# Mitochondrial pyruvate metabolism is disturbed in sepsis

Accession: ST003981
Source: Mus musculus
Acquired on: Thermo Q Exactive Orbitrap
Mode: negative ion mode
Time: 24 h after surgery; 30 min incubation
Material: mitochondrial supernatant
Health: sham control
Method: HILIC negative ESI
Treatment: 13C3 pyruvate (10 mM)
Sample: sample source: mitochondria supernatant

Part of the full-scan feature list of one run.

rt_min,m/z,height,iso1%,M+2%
0.78,208.950,6.7e6,-,-
0.78,238.968,6.3e6,-,-
0.78,193.962,1.3e6,-,-
0.78,157.016,1.0e6,-,-
0.78,101.061,7.6e5,-,-
0.79,233.867,7.7e6,-,-
0.79,177.968,6.0e6,-,-
0.79,232.869,3.9e6,-,-
0.79,220.960,3.0e6,-,-
0.79,174.954,2.0e6,-,-
0.80,211.929,1.6e6,-,-
0.80,125.024,7.8e5,-,-
0.82,271.939,3.6e6,-,-
0.83,257.924,5.5e5,-,-
0.89,71.014,5.2e5,-,-
0.90,115.921,9.9e6,-,-
0.90,161.045,3.3e6,-,-
0.98,184.136,1.2e6,-,-
0.98,302.962,6.4e5,-,-
0.99,122.025,1.6e6,-,-
0.99,112.986,6.1e5,-,-
1.00,317.975,9.0e6,8,1
1.00,316.977,4.7e6,8,39
1.00,384.964,4.4e5,-,-
1.01,127.001,6.7e6,-,-
1.01,180.088,5.0e6,-,-
1.01,435.946,4.2e5,-,-
1.02,198.931,4.2e5,-,-
1.03,399.978,4.0e6,9,-
1.03,398.981,2.5e6,-,-
1.03,184.136,2.2e6,-,-
1.03,400.976,1.0e6,-,-
1.03,467.967,7.6e5,-,-
1.03,385.962,6.9e5,-,-
1.04,482.979,5.1e5,16,21
1.04,466.969,3.6e5,-,-
1.04,480.984,1.6e6,-,-
1.04,237.005,6.2e5,-,-
1.04,169.048,4.6e5,-,-
1.04,276.990,3.3e5,-,-
1.04,236.007,3.2e5,-,-
1.05,127.001,9.2e6,3,-
1.05,180.088,8.7e6,7,1
1.05,142.020,5.7e6,2,-
1.05,469.029,5.4e6,13,3
1.05,291.006,3.6e6,7,-
1.05,101.024,2.7e6,-,-
1.05,373.009,2.6e6,9,-
1.05,551.032,2.5e6,15,-
1.05,209.004,1.8e6,5,-
1.05,119.035,1.6e6,4,-
1.05,633.035,1.3e6,18,-
1.05,563.986,9.9e5,-,-
1.05,537.016,9.4e5,12,-
1.05,715.037,9.0e5,23,-
1.05,127.996,6.6e5,-,-
1.05,619.020,5.8e5,-,-
1.05,645.988,4.9e5,23,-
1.05,116.972,4.5e5,-,-
1.05,358.993,4.2e5,-,-
1.06,481.982,3.1e6,-,-
1.06,113.024,2.0e6,6,-
1.06,266.138,1.5e6,-,-
1.06,455.012,1.3e6,13,-
1.06,99.009,9.7e5,-,-
1.06,562.988,6.4e5,-,-
1.06,701.022,4.1e5,-,-
1.06,644.991,3.9e5,-,-
1.06,797.039,3.5e5,-,-
1.06,727.991,3.1e5,-,-
1.08,348.140,6.9e5,14,-
1.08,297.025,5.6e5,-,-
1.08,430.145,4.6e5,-,-
1.09,166.072,5.6e5,-,-
1.09,314.977,5.3e5,-,-
1.09,183.130,4.8e5,-,-
1.09,463.011,4.2e5,-,-
1.10,127.001,8.0e6,-,-
1.10,184.136,3.6e6,6,-
1.10,140.121,4.1e5,-,-
1.11,317.975,6.9e6,-,-
1.11,299.005,1.2e6,9,-
1.11,381.007,5.7e5,-,-
1.15,115.921,9.0e6,-,-
1.15,217.002,4.1e6,7,-
1.15,202.987,3.8e5,-,-
1.19,233.867,4.2e5,-,-
1.20,158.939,7.9e6,-,-
1.24,114.056,4.0e6,-,-
1.24,156.945,4.1e5,-,-
1.34,158.939,8.2e6,3,-
1.35,232.975,3.6e6,6,4
1.37,159.939,1.0e6,-,-
1.38,158.939,8.4e6,3,3
1.38,115.921,7.4e6,-,-
1.38,249.977,2.0e6,-,-
1.38,207.967,9.3e5,-,-
1.38,201.957,4.9e5,-,-
1.41,291.987,5.8e5,-,-
1.44,115.921,7.1e6,-,-
1.45,177.968,1.4e6,-,-
1.47,221.957,1.8e6,6,-
1.47,302.232,3.4e5,-,-
1.47,411.934,3.4e5,-,-
1.47,222.955,3.2e5,-,-
1.48,201.025,7.3e5,14,-
1.49,155.002,2.4e6,-,-
1.49,211.929,4.8e5,-,-
1.50,271.939,1.8e6,-,-
1.50,186.100,3.3e6,13,-
1.53,186.100,7.2e6,6,3
1.53,246.120,4.0e6,11,-
1.53,222.076,1.5e6,-,-
1.53,232.105,1.4e6,-,-
1.53,124.066,1.2e6,-,-
1.53,185.093,1.0e6,-,-
1.53,177.965,6.1e5,-,-
1.53,117.049,5.5e5,-,-
1.53,303.037,4.4e5,-,-
1.53,328.122,4.4e5,-,-
1.53,89.926,4.0e5,-,-
1.53,92.043,3.4e5,-,-
1.53,93.049,3.2e5,-,-
1.54,249.095,6.2e5,-,-
1.54,224.073,4.7e5,-,-
1.54,167.083,4.3e5,-,-
1.55,369.923,4.7e5,-,-
1.56,370.921,5.2e5,-,-
1.56,469.117,7.0e5,-,-
1.56,540.050,4.1e5,-,-
1.57,483.132,5.1e6,17,3
1.57,75.916,1.0e6,-,-
1.57,423.110,7.6e5,-,-
1.57,75.916,6.1e5,-,-
1.57,563.183,3.1e5,-,-
1.58,458.046,4.4e6,-,-
1.58,457.049,2.6e6,-,-
1.58,517.071,1.2e6,-,-
1.58,89.024,9.8e5,-,-
1.58,398.025,7.2e5,-,-
1.58,397.027,4.3e5,-,-
1.59,765.226,2.7e6,27,12
1.59,739.143,2.1e6,-,-
1.59,441.124,6.7e5,-,-
1.59,825.246,4.6e5,37,-
1.60,75.916,7.4e6,-,-
1.60,740.141,3.6e6,32,12
1.60,429.124,2.2e6,-,-
1.60,464.140,7.4e5,19,-
1.60,402.117,4.5e5,-,-
1.60,435.090,3.4e5,-,-
1.61,377.084,1.0e7,14,34
1.61,417.123,5.5e6,18,3
1.61,76.028,4.0e6,-,-
1.61,433.119,2.8e6,17,5
1.61,158.939,2.4e6,-,-
1.61,719.200,1.9e6,26,26
1.61,388.108,1.1e6,17,-
1.61,82.586,6.7e5,-,-
1.61,684.197,6.5e5,-,-
1.61,402.126,6.3e5,-,-
1.61,100.284,5.4e5,-,-
1.61,170.809,4.8e5,-,-
1.61,681.209,4.0e5,-,-
1.61,71.014,3.7e5,-,-
1.61,384.113,3.6e5,-,-
1.61,459.134,3.2e5,-,-
1.62,76.027,2.6e6,-,-
1.62,415.108,1.9e6,19,-
1.62,729.229,1.4e6,23,-
1.62,431.139,1.4e6,15,10
1.62,500.234,7.2e5,21,-
1.62,736.134,5.5e5,38,-
1.62,463.129,4.2e5,-,-
1.62,684.252,3.8e5,-,-
1.62,82.585,3.7e5,-,-
1.62,85.279,3.4e5,-,-
1.62,399.113,3.1e5,-,-
1.63,405.106,1.2e6,34,-
1.63,443.139,9.1e5,20,-
1.63,445.119,5.3e5,-,-
1.64,432.134,8.2e5,17,-
1.64,460.046,6.9e5,31,-
1.64,430.127,4.2e5,-,-
1.64,429.160,3.3e5,-,-
1.65,87.045,3.3e6,-,-
1.65,445.155,1.3e6,20,-
1.65,221.957,4.5e5,-,-
1.65,431.023,3.9e5,-,-
1.67,234.975,6.1e6,-,-
1.68,459.043,4.8e6,-,-
1.68,116.921,1.0e6,-,-
1.68,246.120,5.6e5,-,-
1.68,519.066,4.3e5,24,-
1.69,401.144,1.2e6,-,-
1.70,892.293,3.8e6,38,9
1.71,130.944,7.9e6,1,-
1.71,158.939,2.5e6,-,-
1.71,119.035,1.9e6,-,-
1.71,395.171,1.1e6,15,-
1.71,186.100,9.9e5,-,-
1.71,207.051,3.4e5,-,-
1.72,471.065,9.3e5,16,-
1.72,79.957,4.2e5,-,-
1.72,439.084,3.3e5,-,-
1.73,99.926,1.7e6,-,-
1.73,117.919,6.2e5,-,-
1.73,208.059,5.6e5,-,-
1.73,101.934,5.6e5,-,-
1.73,159.939,4.8e5,-,-
1.73,644.349,3.4e5,29,-
1.74,100.934,5.6e6,-,-
1.74,302.232,2.5e6,17,-
1.74,116.921,2.4e6,8,-
1.74,132.923,2.2e6,-,-
1.74,113.926,1.1e6,-,-
1.74,221.957,6.7e5,-,-
1.74,98.939,3.3e5,-,-
1.75,234.975,9.0e6,-,-
1.75,131.944,1.0e6,-,-
1.75,160.935,8.2e5,-,-
1.75,128.950,4.7e5,-,-
1.76,89.024,1.3e6,-,-
1.77,484.136,6.1e5,-,-
1.79,141.017,7.2e6,-,-
1.80,79.957,6.7e5,-,-
1.80,632.184,3.7e5,30,-
1.80,341.097,3.0e5,-,-
1.81,307.989,1.0e6,11,-
1.81,209.064,6.1e5,-,-
1.82,158.119,2.5e6,10,-
1.82,290.067,9.6e5,9,-
1.82,174.113,5.6e5,-,-
1.82,153.056,4.8e5,-,-
1.82,141.019,4.3e5,-,-
1.87,99.009,1.0e6,-,-
1.88,119.035,2.2e6,-,-
1.88,113.024,2.1e6,-,-
1.88,385.023,5.0e5,-,-
1.89,384.025,4.3e5,-,-
1.90,263.993,3.3e5,-,-
1.97,232.975,8.2e5,-,-
1.98,291.987,7.6e5,8,-
1.99,141.017,9.1e6,-,-
1.99,412.932,6.4e5,-,-
1.99,410.936,4.4e5,-,-
2.00,237.977,4.4e5,-,-
2.00,191.984,3.7e5,-,-
2.03,370.921,8.4e5,-,-
2.04,411.934,1.0e6,6,-
2.04,448.899,4.6e5,-,-
2.09,155.002,3.0e6,-,-
2.09,249.977,1.5e6,-,-
2.09,413.929,3.8e5,-,-
2.12,369.923,7.6e5,-,-
2.14,141.017,8.6e6,-,-
2.15,447.901,4.1e5,-,-
2.19,116.928,9.3e6,-,-
2.20,207.967,4.8e5,-,-
2.27,116.928,9.4e6,-,-
2.27,141.017,8.6e6,-,-
2.33,116.929,9.3e6,-,-
2.35,141.017,9.3e6,-,-
2.36,116.928,9.9e6,-,-
2.40,233.867,3.2e5,-,-
2.46,141.017,8.2e6,-,-
2.49,235.978,9.8e5,-,-
2.60,116.928,9.5e6,-,-
2.60,155.002,3.2e6,-,-
2.62,119.035,1.7e6,-,-
2.65,116.928,8.6e6,-,-
2.71,116.928,9.5e6,-,-
2.71,141.017,8.6e6,-,-
2.71,115.921,4.9e6,-,-
2.75,141.017,8.3e6,-,-
2.81,116.928,9.6e6,-,-
2.81,141.017,9.3e6,-,-
2.86,119.035,1.8e6,-,-
2.93,119.035,1.6e6,-,-
2.94,116.928,9.1e6,-,-
2.99,141.017,8.8e6,-,-
2.99,119.035,1.7e6,-,-
3.04,119.035,1.7e6,-,-
3.11,119.035,1.7e6,-,-
3.16,141.017,9.0e6,-,-
3.16,119.035,1.8e6,-,-
3.24,141.017,9.3e6,-,-
3.29,119.035,1.6e6,-,-
3.30,116.928,8.2e6,-,-
3.35,116.928,8.5e6,-,-
3.42,116.928,8.9e6,-,-
3.42,115.921,4.6e6,-,-
3.62,116.928,9.0e6,-,-
3.62,119.035,1.7e6,-,-
3.73,116.928,8.6e6,-,-
3.90,116.928,8.5e6,-,-
4.00,155.002,3.7e6,-,-
4.00,119.035,1.7e6,-,-
4.04,116.928,8.7e6,-,-
4.07,119.035,1.5e6,-,-
4.15,141.017,1.0e7,-,-
4.17,116.928,9.2e6,-,-
4.17,119.035,1.8e6,-,-
4.22,119.035,1.6e6,-,-
4.27,155.002,3.8e6,-,-
4.29,119.035,1.7e6,-,-
4.36,119.035,1.9e6,-,-
4.36,99.009,8.1e5,-,-
4.37,155.002,3.8e6,-,-
4.55,79.957,3.2e5,-,-
4.64,155.002,4.1e6,-,-
4.64,119.035,2.1e6,-,-
4.67,116.928,1.0e7,-,-
4.76,208.059,3.5e5,-,-
4.84,208.059,4.4e5,-,-
4.88,79.957,9.5e5,-,-
4.88,208.059,7.3e5,-,-
4.97,211.064,5.1e5,-,-
4.97,209.062,4.5e5,-,-
4.98,79.957,1.9e6,-,-
4.98,307.989,1.6e6,7,-
4.99,384.025,9.7e5,10,42
4.99,291.070,3.2e5,-,-
5.01,417.136,1.5e6,18,11
5.01,276.051,6.6e5,-,-
5.01,304.051,4.4e5,-,-
5.02,290.067,3.1e6,-,-
5.03,439.118,7.0e5,-,-
5.04,208.070,1.1e6,-,-
5.04,209.064,9.5e5,-,-
5.04,385.023,7.6e5,-,-
5.05,208.060,1.0e6,-,-
5.10,382.028,4.1e5,-,-
5.23,208.060,8.0e5,-,-
5.36,113.024,1.8e6,-,-
5.38,155.002,4.7e6,-,-
5.38,79.957,9.7e5,-,-
5.39,208.060,6.1e5,-,-
5.43,208.060,4.5e5,-,-
5.44,79.957,8.2e5,-,-
5.48,113.024,1.8e6,-,-
5.57,119.035,2.0e6,-,-
5.75,155.002,5.2e6,-,-
5.75,176.093,3.3e5,-,-
5.86,155.002,5.2e6,-,-
5.88,113.024,1.8e6,-,-
5.97,194.905,8.1e5,-,-
6.05,115.921,3.0e6,-,-
6.11,156.103,5.0e6,-,-
6.24,156.103,5.0e6,9,-
6.24,115.921,3.3e6,-,-
6.24,202.987,8.9e5,-,-
6.25,335.077,8.8e5,12,-
6.25,240.121,8.8e5,-,-
6.25,334.079,6.2e5,-,-
6.32,369.923,4.6e5,-,-
6.33,257.924,5.9e5,-,-
6.37,222.955,6.1e5,-,-
6.38,174.954,1.0e6,-,-
6.40,308.206,3.2e5,-,-
6.41,447.901,5.7e5,-,-
6.41,370.921,4.6e5,-,-
6.45,221.957,2.8e6,-,-
6.45,177.968,2.1e6,-,-
6.45,113.024,1.9e6,-,-
6.45,220.960,1.7e6,-,-
6.46,115.921,3.8e6,-,-
6.56,113.024,1.9e6,-,-
6.56,448.899,5.0e5,-,-
6.57,210.999,3.4e5,-,-
6.65,274.029,9.8e5,-,-
6.66,156.085,1.9e6,-,-
6.66,112.098,1.1e6,-,-
6.66,179.073,9.5e5,-,-
6.66,239.093,7.6e5,-,-
6.66,273.031,6.1e5,-,-
6.66,139.080,5.6e5,-,-
6.66,156.087,4.5e5,-,-
6.66,155.079,3.8e5,-,-
6.67,138.074,3.7e5,-,-
6.73,132.067,6.1e5,-,-
6.89,113.024,1.9e6,-,-
6.90,308.170,3.6e5,-,-
6.94,304.957,4.0e5,-,-
6.95,302.962,1.0e6,-,-
6.95,280.175,6.0e5,-,-
7.01,410.936,3.4e5,-,-
7.03,208.950,4.8e6,-,-
7.03,176.950,3.9e5,-,-
7.04,303.960,1.7e6,-,-
7.04,289.895,3.3e5,-,-
7.06,155.002,8.3e6,-,-
7.06,217.002,5.6e6,-,-
7.06,117.929,2.3e6,-,-
7.06,184.896,1.0e6,-,-
7.07,103.040,3.9e6,-,-
7.07,101.024,3.0e6,-,-
7.07,122.025,2.3e6,-,-
7.07,75.009,2.1e6,-,-
7.08,115.921,4.4e6,-,-
